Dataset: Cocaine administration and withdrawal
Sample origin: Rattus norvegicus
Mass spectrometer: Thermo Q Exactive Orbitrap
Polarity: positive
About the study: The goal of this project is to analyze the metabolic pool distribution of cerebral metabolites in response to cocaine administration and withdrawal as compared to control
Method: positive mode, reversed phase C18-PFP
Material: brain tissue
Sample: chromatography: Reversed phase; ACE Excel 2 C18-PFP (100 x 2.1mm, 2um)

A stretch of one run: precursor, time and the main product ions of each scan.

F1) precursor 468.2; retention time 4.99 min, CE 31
mz:383.5 int:31, mz:393.3 int:100, mz:407.1 int:31, mz:421.2 int:38,
mz:424.3 int:34, mz:435.2 int:52, mz:439.0 int:52, mz:449.2 int:83,
mz:450.3 int:74, mz:458.7 int:57

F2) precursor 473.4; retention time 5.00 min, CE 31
mz:423.2 int:29, mz:426.1 int:51, mz:427.2 int:85, mz:440.3 int:100,
mz:441.3 int:63, mz:442.3 int:62, mz:454.3 int:57, mz:455.2 int:89,
mz:456.2 int:42, mz:458.6 int:33

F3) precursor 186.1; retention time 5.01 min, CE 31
mz:110.2 int:35, mz:123.1 int:8, mz:130.2 int:10, mz:149.1 int:15,
mz:153.0 int:22, mz:154.1 int:22, mz:157.1 int:10, mz:167.1 int:100,
mz:168.2 int:26, mz:169.1 int:24

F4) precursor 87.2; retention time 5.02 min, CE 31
mz:55.1 int:35, mz:57.2 int:5, mz:69.1 int:100

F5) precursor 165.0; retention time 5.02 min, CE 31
mz:132.0 int:10, mz:133.0 int:100

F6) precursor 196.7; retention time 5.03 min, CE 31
mz:137.1 int:18, mz:151.1 int:39, mz:153.0 int:12, mz:154.1 int:10,
mz:164.0 int:69, mz:165.1 int:17, mz:167.0 int:10, mz:169.1 int:13,
mz:178.1 int:32, mz:179.1 int:100

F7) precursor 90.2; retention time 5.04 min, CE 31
mz:58.2 int:7, mz:61.6 int:21, mz:62.2 int:19, mz:72.1 int:100,
mz:73.1 int:6

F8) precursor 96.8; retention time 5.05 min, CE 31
mz:55.1 int:88, mz:69.2 int:100, mz:79.1 int:86, mz:97.1 int:12

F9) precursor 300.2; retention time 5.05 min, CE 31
mz:255.2 int:9, mz:267.1 int:25, mz:268.0 int:14, mz:269.1 int:10,
mz:271.1 int:9, mz:273.1 int:10, mz:281.1 int:39, mz:282.5 int:83,
mz:283.2 int:100, mz:300.4 int:21

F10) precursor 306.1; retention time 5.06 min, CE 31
mz:144.9 int:13, mz:259.2 int:16, mz:261.2 int:16, mz:271.1 int:55,
mz:273.0 int:22, mz:275.2 int:16, mz:279.0 int:14, mz:287.1 int:32,
mz:288.4 int:45, mz:289.1 int:100

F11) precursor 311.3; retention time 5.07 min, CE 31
mz:167.0 int:33, mz:249.2 int:22, mz:263.2 int:22, mz:265.1 int:24,
mz:275.2 int:44, mz:278.1 int:34, mz:279.1 int:76, mz:292.7 int:37,
mz:293.4 int:100, mz:294.4 int:42

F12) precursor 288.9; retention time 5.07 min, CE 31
mz:118.2 int:12, mz:144.2 int:14, mz:145.1 int:15, mz:242.0 int:14,
mz:243.1 int:22, mz:245.1 int:9, mz:256.0 int:10, mz:257.1 int:18,
mz:270.2 int:100, mz:271.1 int:59

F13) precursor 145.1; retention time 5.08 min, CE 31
mz:73.1 int:100, mz:85.2 int:78, mz:100.1 int:32, mz:101.1 int:44,
mz:103.1 int:16, mz:113.2 int:18, mz:116.2 int:15, mz:117.0 int:20,
mz:118.2 int:16, mz:127.0 int:72

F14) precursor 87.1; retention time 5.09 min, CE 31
mz:55.1 int:100, mz:57.1 int:10, mz:69.1 int:93

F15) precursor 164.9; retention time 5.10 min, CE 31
mz:132.1 int:9, mz:133.0 int:100

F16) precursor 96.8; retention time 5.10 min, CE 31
mz:55.1 int:60, mz:57.2 int:5, mz:67.2 int:18, mz:68.5 int:6,
mz:69.2 int:100, mz:79.0 int:98

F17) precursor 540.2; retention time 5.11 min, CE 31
mz:279.1 int:9, mz:493.2 int:10, mz:495.2 int:11, mz:507.2 int:33,
mz:508.4 int:16, mz:509.2 int:17, mz:521.2 int:21, mz:522.1 int:32,
mz:523.2 int:100, mz:528.0 int:9

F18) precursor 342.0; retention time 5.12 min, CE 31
mz:325.0 int:100

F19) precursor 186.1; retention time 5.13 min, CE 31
mz:110.1 int:58, mz:116.2 int:43, mz:123.2 int:22, mz:139.2 int:18,
mz:153.1 int:40, mz:154.0 int:16, mz:157.1 int:14, mz:167.1 int:100,
mz:168.3 int:53, mz:169.1 int:82

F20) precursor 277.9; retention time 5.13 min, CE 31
mz:201.2 int:50, mz:219.2 int:31, mz:230.9 int:27, mz:235.2 int:68,
mz:241.3 int:27, mz:245.0 int:72, mz:246.0 int:26, mz:259.2 int:100,
mz:260.1 int:47, mz:261.1 int:33

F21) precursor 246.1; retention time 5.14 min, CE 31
mz:199.1 int:43, mz:201.1 int:50, mz:203.0 int:35, mz:213.0 int:55,
mz:214.1 int:34, mz:215.0 int:54, mz:217.1 int:24, mz:227.1 int:63,
mz:228.3 int:100, mz:229.2 int:70

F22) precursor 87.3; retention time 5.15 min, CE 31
mz:55.1 int:100, mz:57.2 int:9, mz:69.1 int:76

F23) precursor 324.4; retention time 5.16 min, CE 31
mz:100.1 int:34, mz:113.2 int:10, mz:221.2 int:12, mz:280.3 int:9,
mz:286.3 int:7, mz:287.3 int:19, mz:288.3 int:20, mz:305.4 int:36,
mz:306.3 int:100, mz:307.3 int:11

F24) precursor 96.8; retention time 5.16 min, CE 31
mz:55.2 int:83, mz:69.1 int:100, mz:79.2 int:58

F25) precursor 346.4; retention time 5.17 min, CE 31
mz:240.9 int:15, mz:242.2 int:26, mz:297.3 int:12, mz:311.1 int:17,
mz:313.1 int:28, mz:314.1 int:11, mz:315.1 int:23, mz:327.2 int:30,
mz:328.3 int:25, mz:329.2 int:100

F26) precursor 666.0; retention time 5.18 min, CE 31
mz:273.7 int:26, mz:394.6 int:30, mz:485.3 int:39, mz:503.2 int:36,
mz:633.1 int:65, mz:634.8 int:31, mz:645.0 int:35, mz:647.1 int:38,
mz:648.2 int:100, mz:649.2 int:26

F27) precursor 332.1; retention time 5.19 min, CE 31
mz:297.1 int:100

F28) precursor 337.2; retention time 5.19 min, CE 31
mz:249.3 int:17, mz:263.3 int:36, mz:291.2 int:17, mz:304.3 int:30,
mz:305.0 int:100, mz:306.1 int:14, mz:307.1 int:21, mz:319.2 int:100,
mz:320.3 int:30, mz:337.2 int:15

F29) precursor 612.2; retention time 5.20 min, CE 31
mz:355.1 int:21, mz:356.0 int:22, mz:565.3 int:37, mz:566.3 int:26,
mz:579.4 int:22, mz:581.3 int:23, mz:592.6 int:22, mz:593.3 int:33,
mz:594.2 int:49, mz:595.1 int:100

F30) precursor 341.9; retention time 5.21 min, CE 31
mz:281.2 int:21, mz:295.0 int:40, mz:309.2 int:100, mz:310.2 int:46,
mz:311.2 int:35, mz:313.1 int:20, mz:314.7 int:35, mz:323.1 int:86,
mz:324.2 int:73, mz:325.1 int:75

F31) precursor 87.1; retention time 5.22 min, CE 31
mz:55.1 int:100, mz:57.2 int:12, mz:69.1 int:63

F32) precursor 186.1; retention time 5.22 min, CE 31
mz:110.1 int:97, mz:123.1 int:22, mz:126.1 int:15, mz:139.1 int:21,
mz:153.0 int:60, mz:154.1 int:20, mz:157.1 int:20, mz:167.1 int:100,
mz:168.1 int:34, mz:169.1 int:81

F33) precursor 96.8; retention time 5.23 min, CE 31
mz:55.2 int:58, mz:68.2 int:5, mz:69.2 int:60, mz:79.1 int:100

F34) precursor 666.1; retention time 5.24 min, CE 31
mz:358.3 int:41, mz:426.1 int:20, mz:485.3 int:32, mz:596.6 int:100,
mz:604.7 int:19, mz:609.2 int:18, mz:633.3 int:57, mz:645.1 int:19,
mz:647.5 int:35, mz:648.7 int:20

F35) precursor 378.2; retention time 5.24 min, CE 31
mz:145.0 int:28, mz:216.8 int:15, mz:288.9 int:36, mz:360.9 int:100

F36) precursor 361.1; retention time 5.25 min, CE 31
mz:227.9 int:7, mz:287.0 int:9, mz:289.4 int:7, mz:299.3 int:14,
mz:314.4 int:10, mz:316.9 int:9, mz:332.9 int:9, mz:342.4 int:12,
mz:343.2 int:11, mz:361.2 int:100

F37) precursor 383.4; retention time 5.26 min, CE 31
mz:145.1 int:17, mz:293.1 int:44, mz:315.1 int:19, mz:316.1 int:16,
mz:323.3 int:25, mz:337.1 int:29, mz:351.4 int:47, mz:365.3 int:14,
mz:366.1 int:13, mz:383.3 int:100

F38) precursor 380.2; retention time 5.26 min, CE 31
mz:145.0 int:14, mz:146.0 int:9, mz:216.7 int:8, mz:217.7 int:8,
mz:289.1 int:12, mz:290.0 int:22, mz:361.4 int:26, mz:362.1 int:100,
mz:363.1 int:8

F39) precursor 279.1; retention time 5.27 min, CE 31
mz:149.1 int:27, mz:204.9 int:100

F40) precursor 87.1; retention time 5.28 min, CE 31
mz:55.1 int:100, mz:57.2 int:11, mz:69.1 int:81

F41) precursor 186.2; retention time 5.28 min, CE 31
mz:110.1 int:50, mz:123.1 int:30, mz:126.1 int:12, mz:139.1 int:12,
mz:151.2 int:13, mz:153.1 int:26, mz:154.0 int:19, mz:167.1 int:60,
mz:168.3 int:37, mz:169.0 int:100

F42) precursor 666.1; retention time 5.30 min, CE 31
mz:485.3 int:4, mz:532.3 int:8, mz:603.5 int:100, mz:604.7 int:55,
mz:605.7 int:15, mz:633.6 int:5, mz:646.8 int:6, mz:647.7 int:39,
mz:648.7 int:27, mz:649.7 int:8

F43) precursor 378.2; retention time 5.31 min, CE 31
mz:144.4 int:4, mz:145.0 int:22, mz:216.8 int:14, mz:288.9 int:36,
mz:360.9 int:100

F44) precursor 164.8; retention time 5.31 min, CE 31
mz:118.0 int:4, mz:132.0 int:35, mz:133.0 int:100, mz:133.9 int:10

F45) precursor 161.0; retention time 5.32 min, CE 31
mz:117.1 int:15, mz:128.2 int:16, mz:129.0 int:100, mz:133.2 int:5,
mz:142.2 int:4, mz:143.1 int:14

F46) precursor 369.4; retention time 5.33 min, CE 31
mz:135.2 int:61, mz:147.2 int:54, mz:161.1 int:71, mz:189.3 int:58,
mz:203.1 int:63, mz:233.3 int:58, mz:243.2 int:100, mz:257.2 int:58,
mz:259.3 int:59, mz:287.3 int:63

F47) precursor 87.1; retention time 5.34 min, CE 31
mz:55.1 int:100, mz:57.3 int:10, mz:69.2 int:84

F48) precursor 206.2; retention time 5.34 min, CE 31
mz:191.1 int:100

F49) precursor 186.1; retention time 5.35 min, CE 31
mz:110.1 int:89, mz:123.2 int:19, mz:139.2 int:17, mz:151.2 int:18,
mz:153.1 int:64, mz:154.0 int:20, mz:157.1 int:17, mz:167.0 int:100,
mz:168.3 int:57, mz:169.1 int:92

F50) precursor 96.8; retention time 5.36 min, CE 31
mz:55.2 int:100, mz:67.2 int:9, mz:68.1 int:8, mz:69.2 int:41,
mz:79.1 int:14

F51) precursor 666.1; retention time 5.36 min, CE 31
mz:311.4 int:50, mz:465.3 int:9, mz:532.4 int:29, mz:603.6 int:17,
mz:604.7 int:17, mz:609.5 int:8, mz:647.6 int:27, mz:648.3 int:100,
mz:649.4 int:17, mz:660.1 int:8

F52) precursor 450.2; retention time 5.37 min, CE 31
mz:145.0 int:20, mz:216.6 int:13, mz:288.9 int:36, mz:360.8 int:8,
mz:432.9 int:100

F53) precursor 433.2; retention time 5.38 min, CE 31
mz:145.0 int:100, mz:253.9 int:32, mz:360.1 int:39, mz:361.3 int:30,
mz:373.1 int:31, mz:388.3 int:29, mz:389.1 int:47, mz:400.1 int:37,
mz:401.3 int:52, mz:415.3 int:69

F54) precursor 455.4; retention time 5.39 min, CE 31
mz:293.3 int:12, mz:354.0 int:11, mz:365.3 int:16, mz:383.1 int:47,
mz:384.4 int:10, mz:423.4 int:15, mz:436.6 int:77, mz:437.3 int:100,
mz:438.2 int:24, mz:455.4 int:54

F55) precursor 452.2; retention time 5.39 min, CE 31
mz:145.0 int:9, mz:146.0 int:5, mz:216.7 int:5, mz:217.5 int:5,
mz:288.9 int:16, mz:289.9 int:25, mz:433.5 int:28, mz:434.1 int:100,
mz:435.2 int:10

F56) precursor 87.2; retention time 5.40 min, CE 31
mz:55.1 int:100, mz:57.2 int:7, mz:69.1 int:67

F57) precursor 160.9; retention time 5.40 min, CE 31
mz:115.0 int:27, mz:117.1 int:71, mz:118.3 int:22, mz:119.2 int:21,
mz:128.0 int:73, mz:129.1 int:100, mz:133.2 int:50, mz:142.0 int:24,
mz:143.1 int:47, mz:146.0 int:18

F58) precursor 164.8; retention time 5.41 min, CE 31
mz:108.2 int:4, mz:118.0 int:6, mz:121.1 int:5, mz:132.0 int:54,
mz:133.0 int:100, mz:134.1 int:16, mz:135.0 int:4, mz:137.2 int:5,
mz:146.0 int:4, mz:147.1 int:4

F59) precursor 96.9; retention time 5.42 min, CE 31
mz:55.1 int:84, mz:68.2 int:38, mz:69.1 int:100, mz:79.2 int:90

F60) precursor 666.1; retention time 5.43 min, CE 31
mz:465.4 int:57, mz:485.4 int:57, mz:522.2 int:38, mz:604.7 int:100,
mz:619.4 int:66, mz:632.7 int:61, mz:634.7 int:61, mz:646.6 int:47,
mz:647.5 int:93, mz:648.4 int:79

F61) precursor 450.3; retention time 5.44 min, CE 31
mz:145.1 int:16, mz:216.2 int:4, mz:216.9 int:9, mz:288.3 int:4,
mz:289.0 int:31, mz:361.0 int:8, mz:432.9 int:100

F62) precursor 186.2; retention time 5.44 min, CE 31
mz:110.0 int:45, mz:123.2 int:20, mz:126.1 int:11, mz:139.2 int:14,
mz:151.1 int:12, mz:153.1 int:26, mz:154.1 int:16, mz:167.1 int:43,
mz:168.2 int:30, mz:169.0 int:100

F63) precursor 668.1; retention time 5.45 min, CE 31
mz:369.3 int:94, mz:370.3 int:100, mz:487.1 int:6, mz:605.5 int:6,
mz:607.9 int:6, mz:621.1 int:6, mz:635.4 int:17, mz:648.7 int:7,
mz:649.5 int:27, mz:650.4 int:19

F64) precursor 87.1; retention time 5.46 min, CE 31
mz:55.1 int:100, mz:57.2 int:10, mz:69.1 int:58

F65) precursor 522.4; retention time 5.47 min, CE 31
mz:216.6 int:13, mz:288.9 int:43, mz:361.1 int:11, mz:391.2 int:7,
mz:433.0 int:10, mz:503.4 int:8, mz:505.0 int:100

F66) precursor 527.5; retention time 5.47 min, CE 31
mz:327.2 int:22, mz:356.0 int:25, mz:455.6 int:35, mz:456.3 int:15,
mz:464.3 int:21, mz:481.2 int:47, mz:507.8 int:15, mz:508.7 int:46,
mz:509.4 int:100, mz:527.5 int:28

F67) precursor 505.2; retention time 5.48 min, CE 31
mz:371.5 int:44, mz:387.0 int:100, mz:448.5 int:78, mz:449.4 int:38,
mz:468.5 int:38, mz:472.1 int:64, mz:473.0 int:86, mz:477.3 int:61,
mz:484.4 int:47, mz:487.4 int:42

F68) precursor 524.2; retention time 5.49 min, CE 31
mz:216.8 int:6, mz:217.8 int:5, mz:288.4 int:5, mz:289.0 int:15,
mz:289.9 int:18, mz:360.9 int:5, mz:362.0 int:7, mz:434.0 int:5,
mz:505.9 int:100

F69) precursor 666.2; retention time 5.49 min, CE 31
mz:326.1 int:33, mz:485.4 int:36, mz:553.3 int:43, mz:607.4 int:40,
mz:609.4 int:100, mz:619.5 int:38, mz:629.4 int:39, mz:633.3 int:92,
mz:647.4 int:83, mz:648.5 int:87

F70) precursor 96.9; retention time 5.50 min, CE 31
mz:69.1 int:34, mz:79.2 int:68, mz:97.2 int:100

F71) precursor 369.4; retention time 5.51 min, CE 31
mz:135.1 int:61, mz:147.1 int:66, mz:161.2 int:68, mz:189.2 int:52,
mz:203.2 int:57, mz:233.3 int:57, mz:243.3 int:100, mz:257.2 int:63,
mz:259.2 int:56, mz:287.3 int:60

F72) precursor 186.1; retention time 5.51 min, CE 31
mz:110.1 int:100, mz:123.3 int:21, mz:126.1 int:19, mz:139.1 int:24,
mz:141.0 int:15, mz:153.1 int:70, mz:154.0 int:23, mz:167.1 int:99,
mz:168.3 int:49, mz:169.0 int:75

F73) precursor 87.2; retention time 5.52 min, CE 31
mz:55.1 int:100, mz:57.1 int:9, mz:69.1 int:70

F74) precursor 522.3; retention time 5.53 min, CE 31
mz:177.1 int:4, mz:184.2 int:25, mz:216.7 int:14, mz:288.9 int:39,
mz:360.9 int:9, mz:433.1 int:8, mz:504.0 int:9, mz:504.9 int:100

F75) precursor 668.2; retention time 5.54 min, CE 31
mz:368.7 int:8, mz:369.3 int:72, mz:370.4 int:100, mz:635.2 int:5,
mz:649.4 int:8, mz:650.3 int:12

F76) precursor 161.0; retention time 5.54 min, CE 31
mz:117.2 int:10, mz:128.2 int:9, mz:129.1 int:100, mz:133.2 int:5,
mz:143.0 int:10

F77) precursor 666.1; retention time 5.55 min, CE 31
mz:552.2 int:13, mz:553.3 int:23, mz:603.8 int:9, mz:604.6 int:7,
mz:608.1 int:23, mz:609.3 int:100, mz:633.5 int:14, mz:647.6 int:16,
mz:648.7 int:13, mz:664.5 int:48

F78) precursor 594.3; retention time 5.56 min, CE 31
mz:216.7 int:16, mz:288.3 int:10, mz:289.0 int:68, mz:361.0 int:25,
mz:432.3 int:5, mz:432.9 int:22, mz:505.0 int:14, mz:576.4 int:24,
mz:577.1 int:100

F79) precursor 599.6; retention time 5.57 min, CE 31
mz:291.0 int:22, mz:307.7 int:12, mz:338.5 int:13, mz:436.1 int:12,
mz:527.3 int:13, mz:550.4 int:21, mz:580.2 int:11, mz:581.3 int:100,
mz:582.7 int:30, mz:599.7 int:79

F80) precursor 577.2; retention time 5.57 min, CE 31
mz:171.0 int:24, mz:411.1 int:27, mz:425.1 int:26, mz:510.1 int:23,
mz:516.5 int:40, mz:533.4 int:35, mz:545.1 int:79, mz:559.7 int:100,
mz:561.8 int:34, mz:577.4 int:53

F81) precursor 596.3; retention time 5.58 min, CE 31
mz:288.9 int:39, mz:289.9 int:28, mz:360.9 int:11, mz:361.9 int:14,
mz:433.3 int:9, mz:434.0 int:14, mz:505.2 int:7, mz:506.1 int:10,
mz:577.3 int:39, mz:578.1 int:100

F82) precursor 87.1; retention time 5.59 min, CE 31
mz:55.1 int:100, mz:57.1 int:9, mz:69.1 int:66

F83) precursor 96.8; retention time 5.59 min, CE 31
mz:55.1 int:100, mz:69.1 int:36, mz:79.2 int:13

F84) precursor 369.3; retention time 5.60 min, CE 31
mz:135.1 int:59, mz:147.2 int:57, mz:161.1 int:73, mz:189.3 int:56,
mz:203.2 int:68, mz:233.3 int:58, mz:243.3 int:100, mz:257.3 int:62,
mz:259.3 int:62, mz:287.3 int:55

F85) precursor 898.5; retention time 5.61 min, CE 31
mz:599.5 int:45, mz:601.5 int:49, mz:863.7 int:7, mz:881.6 int:100

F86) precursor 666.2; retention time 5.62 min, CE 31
mz:317.5 int:34, mz:369.3 int:49, mz:405.2 int:56, mz:603.5 int:57,
mz:604.7 int:92, mz:609.3 int:100, mz:633.1 int:38, mz:633.7 int:54,
mz:635.0 int:64, mz:647.7 int:90

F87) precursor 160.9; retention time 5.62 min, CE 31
mz:117.1 int:7, mz:128.1 int:11, mz:129.0 int:100, mz:142.1 int:4,
mz:143.1 int:11

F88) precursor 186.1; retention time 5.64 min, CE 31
mz:110.0 int:100, mz:123.2 int:19, mz:139.1 int:21, mz:140.1 int:18,
mz:153.1 int:68, mz:154.1 int:37, mz:157.1 int:23, mz:167.0 int:91,
mz:168.2 int:50, mz:169.1 int:85

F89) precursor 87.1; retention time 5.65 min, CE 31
mz:55.1 int:100, mz:57.1 int:7, mz:69.2 int:54

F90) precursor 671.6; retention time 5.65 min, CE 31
mz:303.2 int:100, mz:369.4 int:10, mz:652.7 int:8

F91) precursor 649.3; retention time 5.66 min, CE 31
mz:385.4 int:37, mz:395.4 int:46, mz:526.1 int:43, mz:573.7 int:36,
mz:585.7 int:34, mz:588.4 int:34, mz:603.5 int:44, mz:617.5 int:89,
mz:631.6 int:44, mz:647.3 int:100

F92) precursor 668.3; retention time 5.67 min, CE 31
mz:216.9 int:9, mz:288.9 int:39, mz:289.9 int:25, mz:360.8 int:14,
mz:361.9 int:13, mz:433.0 int:10, mz:433.9 int:19, mz:506.0 int:14,
mz:649.4 int:16, mz:650.1 int:100

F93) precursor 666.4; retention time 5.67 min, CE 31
mz:216.8 int:16, mz:288.4 int:20, mz:289.0 int:82, mz:361.0 int:31,
mz:369.4 int:9, mz:432.9 int:35, mz:505.0 int:20, mz:577.1 int:18,
mz:648.4 int:20, mz:649.2 int:100

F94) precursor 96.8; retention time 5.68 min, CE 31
mz:55.1 int:86, mz:69.4 int:40, mz:79.0 int:100, mz:96.9 int:54

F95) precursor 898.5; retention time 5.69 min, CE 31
mz:599.5 int:45, mz:601.5 int:57, mz:603.5 int:5, mz:863.8 int:8,
mz:881.7 int:100

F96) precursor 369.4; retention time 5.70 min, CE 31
mz:135.2 int:65, mz:147.2 int:69, mz:161.1 int:79, mz:189.2 int:59,
mz:203.2 int:59, mz:215.2 int:62, mz:233.3 int:60, mz:243.2 int:100,
mz:257.3 int:61, mz:259.2 int:65

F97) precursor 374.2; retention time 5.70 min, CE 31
mz:299.2 int:20, mz:313.3 int:26, mz:315.2 int:17, mz:329.2 int:21,
mz:341.1 int:100, mz:343.2 int:56, mz:345.0 int:25, mz:355.2 int:62,
mz:356.2 int:22, mz:357.2 int:51

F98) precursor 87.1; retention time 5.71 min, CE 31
mz:55.1 int:100, mz:57.2 int:10, mz:69.1 int:66

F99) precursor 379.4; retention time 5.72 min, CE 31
mz:144.9 int:15, mz:216.7 int:9, mz:288.9 int:29, mz:346.2 int:11,
mz:347.2 int:12, mz:360.4 int:14, mz:361.0 int:100, mz:362.0 int:23

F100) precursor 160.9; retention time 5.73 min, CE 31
mz:117.0 int:7, mz:128.2 int:11, mz:129.0 int:100, mz:143.1 int:7
